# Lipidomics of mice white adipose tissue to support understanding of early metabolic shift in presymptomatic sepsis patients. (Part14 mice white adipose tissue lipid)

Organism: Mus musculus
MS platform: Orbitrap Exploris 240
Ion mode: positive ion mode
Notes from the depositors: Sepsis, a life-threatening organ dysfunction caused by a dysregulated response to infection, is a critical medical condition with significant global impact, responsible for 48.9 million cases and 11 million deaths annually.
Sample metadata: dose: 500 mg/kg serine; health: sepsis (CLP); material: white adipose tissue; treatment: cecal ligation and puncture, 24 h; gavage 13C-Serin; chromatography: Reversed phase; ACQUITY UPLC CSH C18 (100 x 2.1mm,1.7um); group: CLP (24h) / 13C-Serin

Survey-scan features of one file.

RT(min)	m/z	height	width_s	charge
10.26	227.451	4.5e5	10	-
10.27	945.577	2.4e6	4	1
10.27	1198.874	1.5e6	9	-
10.27	1042.297	9.8e5	16	1
10.27	788.511	9.1e5	10	-
10.27	1014.568	6.2e5	3	-
10.27	935.542	5.7e5	7	-
10.27	886.526	5.7e5	10	-
10.27	1029.282	4.7e5	10	-
10.27	848.520	4.5e5	12	-
10.28	876.569	1.5e6	11	1
10.28	906.548	5.8e5	10	-
10.28	846.655	4.5e5	5	-
10.28	809.657	3.7e5	11	-
10.31	720.546	9.3e5	12	-
10.31	939.541	5.4e5	12	-
10.31	892.544	4.8e5	5	-
10.31	468.390	3.8e5	7	-
10.32	834.598	8.9e5	9	-
10.32	708.022	6.0e5	7	-
10.32	239.149	2.9e5	8	-
10.33	659.545	3.7e6	9	-
10.33	679.471	1.5e6	8	-
10.33	758.570	3.8e5	9	-
10.33	512.416	3.0e5	17	-
10.34	664.498	1.2e6	8	-
10.34	1050.203	7.2e5	10	1
10.34	1088.248	5.5e5	9	-
10.34	1219.945	4.4e5	5	-
10.34	1253.988	4.2e5	5	1
10.35	634.540	1.2e6	7	1
10.35	1073.234	9.3e5	12	1
10.35	371.241	3.6e5	12	-
10.36	311.258	2.4e6	7	1
10.36	660.548	1.2e6	8	-
10.36	686.572	9.3e5	9	1
10.36	729.229	8.2e5	7	1
10.36	622.540	6.3e5	7	1
10.36	547.471	3.2e5	7	-
10.37	1100.267	3.1e6	8	1
